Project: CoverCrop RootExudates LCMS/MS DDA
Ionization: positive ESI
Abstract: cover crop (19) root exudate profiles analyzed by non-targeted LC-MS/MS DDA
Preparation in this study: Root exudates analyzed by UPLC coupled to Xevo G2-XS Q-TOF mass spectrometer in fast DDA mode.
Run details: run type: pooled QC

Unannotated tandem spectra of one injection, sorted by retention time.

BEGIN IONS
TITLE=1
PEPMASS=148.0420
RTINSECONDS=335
77.038 7
89.038 13
90.047 17
91.054 18
92.056 4
104.049 100
104.056 30
105.052 29
105.058 23
105.065 25
106.063 5
117.058 54
118.065 5
121.066 6
133.052 57
134.059 5
END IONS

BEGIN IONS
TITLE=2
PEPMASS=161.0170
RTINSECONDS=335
89.037 4
104.049 100
105.055 9
105.064 7
115.037 5
116.051 17
132.045 9
133.052 5
144.044 28
END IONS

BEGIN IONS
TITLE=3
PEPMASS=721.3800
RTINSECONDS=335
100.111 1
196.102 1
200.902 1
207.059 1
323.173 1
324.172 1
340.256 1
354.110 1
535.995 1
536.388 1
550.277 1
565.117 1
576.771 1
579.247 1
596.234 1
598.273 1
601.338 1
602.931 1
619.205 1
644.328 1
646.891 1
678.232 1
691.834 1
697.203 1
712.778 2
712.815 1
712.970 1
721.388 100
END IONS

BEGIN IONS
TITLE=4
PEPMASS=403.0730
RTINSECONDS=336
99.008 8
149.023 100
150.027 5
157.050 22
171.006 20
179.032 41
207.066 79
208.070 8
215.091 5
229.048 79
230.052 7
255.086 31
END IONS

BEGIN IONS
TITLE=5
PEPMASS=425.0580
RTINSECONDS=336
100.117 5
112.113 5
149.025 40
193.051 86
194.056 6
233.042 14
237.076 57
238.078 9
277.069 100
278.074 9
297.267 4
END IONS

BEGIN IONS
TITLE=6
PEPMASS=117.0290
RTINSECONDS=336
77.040 20
77.046 4
89.039 100
90.043 11
90.048 42
91.053 10
91.060 5
115.056 7
END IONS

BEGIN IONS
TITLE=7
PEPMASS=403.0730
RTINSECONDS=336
99.008 9
135.042 5
149.024 100
150.027 4
157.051 17
171.006 24
179.032 38
207.066 83
208.070 5
215.093 6
229.047 82
230.053 4
255.085 26
END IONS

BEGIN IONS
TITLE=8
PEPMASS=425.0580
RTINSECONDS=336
149.023 23
193.051 89
233.042 16
237.077 64
238.078 5
277.070 100
END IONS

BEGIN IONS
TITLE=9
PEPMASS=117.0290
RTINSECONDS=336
58.065 7
77.040 32
77.045 7
89.040 100
90.049 41
91.055 20
91.062 14
115.055 6
115.060 17
END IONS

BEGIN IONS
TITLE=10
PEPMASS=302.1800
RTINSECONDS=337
112.117 7
119.086 19
138.130 8
139.049 7
147.113 16
147.121 15
174.121 7
174.131 25
175.109 29
175.121 39
176.140 6
177.097 14
185.102 8
192.140 79
193.147 9
202.113 8
202.127 28
203.128 8
220.136 78
220.167 8
221.130 88
221.140 23
256.218 11
274.217 100
275.223 21
284.188 16
284.203 14
285.209 14
END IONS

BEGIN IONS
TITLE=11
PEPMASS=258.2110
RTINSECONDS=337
100.113 64
101.114 5
121.110 4
142.161 100
161.064 4
161.072 13
240.187 6
END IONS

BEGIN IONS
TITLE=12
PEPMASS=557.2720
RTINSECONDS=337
89.067 51
100.070 56
112.114 41
114.094 51
122.068 52
146.124 42
149.022 93
163.046 46
207.070 56
228.168 46
247.107 100
248.163 52
265.107 71
291.155 52
321.090 43
366.658 38
379.056 38
383.083 38
383.124 52
409.156 37
417.079 41
419.077 37
424.163 44
460.216 62
530.769 37
540.283 51
540.299 37
551.080 73
END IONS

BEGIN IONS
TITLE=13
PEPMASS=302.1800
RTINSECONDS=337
119.086 11
147.116 34
147.123 14
149.100 9
157.101 8
163.111 13
174.128 16
175.112 61
176.074 8
185.094 6
192.140 93
193.138 7
193.145 7
201.105 6
202.106 9
202.125 28
203.082 6
204.140 9
220.132 66
220.143 28
221.128 44
222.164 6
256.210 14
274.216 100
275.220 20
284.185 13
284.199 29
284.213 14
END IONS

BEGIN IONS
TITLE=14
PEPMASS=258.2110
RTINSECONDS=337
58.069 11
100.113 100
133.074 7
142.161 90
143.160 5
143.168 4
161.068 16
173.136 8
176.083 5
177.141 7
187.100 4
202.088 6
END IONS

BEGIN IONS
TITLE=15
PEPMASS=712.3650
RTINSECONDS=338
89.061 70
115.078 8
133.086 100
133.095 37
159.101 10
177.114 37
193.051 13
193.059 10
221.138 29
237.079 24
265.105 9
265.165 8
281.102 41
313.088 12
325.136 29
369.152 21
395.098 10
503.319 11
545.281 8
547.334 78
548.344 11
647.190 11
677.340 52
678.364 15
695.341 8
696.353 9
696.375 9
712.369 54
END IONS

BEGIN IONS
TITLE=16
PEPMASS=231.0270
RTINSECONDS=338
105.033 4
117.069 6
117.079 6
128.064 5
129.067 4
144.081 6
149.107 6
149.958 5
150.126 38
151.054 7
151.063 4
152.062 100
153.071 76
154.065 4
160.117 5
166.088 5
175.132 4
181.081 8
188.149 5
190.073 9
201.146 6
215.025 9
215.034 8
216.047 7
216.083 4
END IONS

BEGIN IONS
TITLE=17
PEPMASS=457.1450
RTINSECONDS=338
149.023 50
150.027 4
157.058 4
189.054 11
207.066 100
208.071 10
247.101 4
265.107 81
266.108 8
266.119 7
381.124 5
END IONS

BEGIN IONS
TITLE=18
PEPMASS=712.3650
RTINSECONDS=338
89.063 14
131.078 8
133.088 100
177.109 26
177.120 14
178.124 7
193.051 9
221.145 7
237.073 10
263.092 12
265.118 7
281.106 12
309.192 10
369.159 10
371.247 11
413.172 8
457.218 9
466.702 8
499.217 7
518.241 7
547.340 13
589.291 16
666.123 7
677.329 16
677.354 9
683.360 8
695.346 7
712.373 62
END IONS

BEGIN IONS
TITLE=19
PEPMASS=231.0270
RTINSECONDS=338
91.056 6
93.060 13
105.030 6
105.073 12
110.979 12
117.075 12
130.066 7
146.097 6
147.125 6
150.129 100
152.063 94
153.043 8
153.062 6
153.070 24
154.071 10
161.119 10
165.068 5
168.052 8
174.088 5
188.142 5
188.153 6
203.058 6
203.072 5
204.097 6
215.028 5
216.039 11
216.173 5
229.094 6
END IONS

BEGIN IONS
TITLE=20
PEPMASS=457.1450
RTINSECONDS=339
149.023 45
157.047 6
189.054 9
207.065 97
208.066 5
265.108 100
266.114 15
335.115 4
336.111 5
END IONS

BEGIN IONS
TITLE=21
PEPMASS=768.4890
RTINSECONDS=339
89.058 10
133.087 77
140.072 5
143.106 7
177.108 14
177.122 8
221.135 7
231.153 6
231.165 20
231.174 5
262.135 7
275.180 12
275.193 9
283.173 6
319.209 12
327.202 7
421.267 6
425.097 7
430.044 5
469.307 10
513.318 8
513.336 11
541.310 5
706.189 5
710.725 7
751.474 100
752.202 8
752.475 49
END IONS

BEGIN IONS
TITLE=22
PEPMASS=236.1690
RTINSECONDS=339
91.055 23
93.074 7
103.059 7
105.073 17
108.086 7
117.066 6
119.083 7
121.030 7
121.063 11
121.106 7
123.080 23
133.095 8
133.100 22
133.108 22
135.077 14
135.118 23
149.092 12
149.102 10
151.109 7
163.113 39
175.109 11
175.118 14
191.141 100
191.150 30
192.148 10
221.106 8
221.124 9
222.121 7
END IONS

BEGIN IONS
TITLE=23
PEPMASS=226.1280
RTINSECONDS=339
98.966 4
109.014 7
157.083 8
157.091 27
170.095 15
171.103 5
172.091 4
172.119 5
182.096 38
184.111 11
184.124 6
196.112 100
196.123 48
197.115 11
197.123 27
199.052 5
199.090 4
199.130 5
200.060 4
210.122 8
210.135 19
211.047 8
211.097 14
211.136 54
212.140 10
END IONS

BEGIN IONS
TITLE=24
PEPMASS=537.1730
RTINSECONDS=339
99.006 7
149.019 38
149.028 16
157.051 13
189.056 8
205.057 5
207.065 35
207.180 5
208.065 5
215.096 7
246.123 6
265.105 100
265.119 15
266.109 14
266.121 14
273.092 20
305.102 12
313.119 10
313.131 14
317.115 5
369.763 6
404.140 5
421.110 14
438.178 7
439.194 6
479.153 89
520.169 5
520.324 9
END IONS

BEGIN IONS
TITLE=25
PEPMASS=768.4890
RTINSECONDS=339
89.059 20
133.085 36
175.094 11
177.111 20
187.143 12
207.064 9
221.134 15
231.157 10
231.166 15
239.151 11
275.189 25
319.217 9
390.833 11
402.147 9
487.253 10
513.340 12
557.349 9
573.645 9
574.226 13
579.283 12
583.147 9
601.386 11
659.147 12
740.864 9
751.450 52
751.477 100
751.575 18
752.471 55
END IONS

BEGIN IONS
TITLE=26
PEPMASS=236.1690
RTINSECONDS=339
91.059 6
103.059 7
105.073 19
109.110 8
110.984 6
119.087 9
119.092 6
123.081 28
123.087 14
133.097 7
133.107 26
135.078 8
135.121 22
145.077 6
145.104 9
145.110 8
147.118 7
149.031 8
149.101 26
151.115 15
153.074 7
163.114 41
175.115 14
191.143 100
192.155 18
206.098 7
220.107 7
221.118 22
END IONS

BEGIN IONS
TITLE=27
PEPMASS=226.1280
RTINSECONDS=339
81.048 8
97.017 7
118.070 13
128.062 8
150.025 5
154.043 5
156.072 4
157.085 13
157.094 8
158.098 7
161.059 6
170.093 11
170.100 6
172.115 9
181.086 5
182.097 24
182.104 7
183.099 7
183.107 29
184.114 17
196.112 100
197.122 24
198.106 6
210.127 61
211.132 14
211.142 12
214.030 9
226.129 9
END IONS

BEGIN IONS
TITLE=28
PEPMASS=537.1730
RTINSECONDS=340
149.024 15
157.050 9
207.064 16
207.075 15
209.130 5
210.152 5
265.107 100
266.111 20
271.081 5
273.095 22
287.093 5
313.123 7
313.137 11
363.158 4
479.153 24
480.160 9
END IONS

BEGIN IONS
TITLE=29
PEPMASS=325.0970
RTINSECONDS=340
77.045 22
114.098 31
123.084 35
125.101 22
133.106 24
134.059 29
145.102 35
148.042 40
148.084 26
149.106 32
156.101 20
162.064 43
170.011 40
205.202 22
243.114 27
244.136 100
245.120 25
245.130 85
251.090 81
252.100 25
256.140 21
266.115 25
268.121 49
280.122 28
289.164 30
307.099 28
307.187 23
313.112 26
END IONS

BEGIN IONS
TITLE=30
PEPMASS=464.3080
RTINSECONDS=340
112.112 54
114.093 83
148.123 22
148.128 21
149.028 100
155.130 40
193.048 41
207.076 29
210.146 41
211.167 22
212.175 28
224.136 22
227.186 30
237.069 66
265.110 72
266.116 66
273.160 29
276.724 27
277.228 29
333.274 27
340.273 25
389.802 25
390.309 26
435.339 23
439.362 40
440.373 31
446.234 37
446.345 40
END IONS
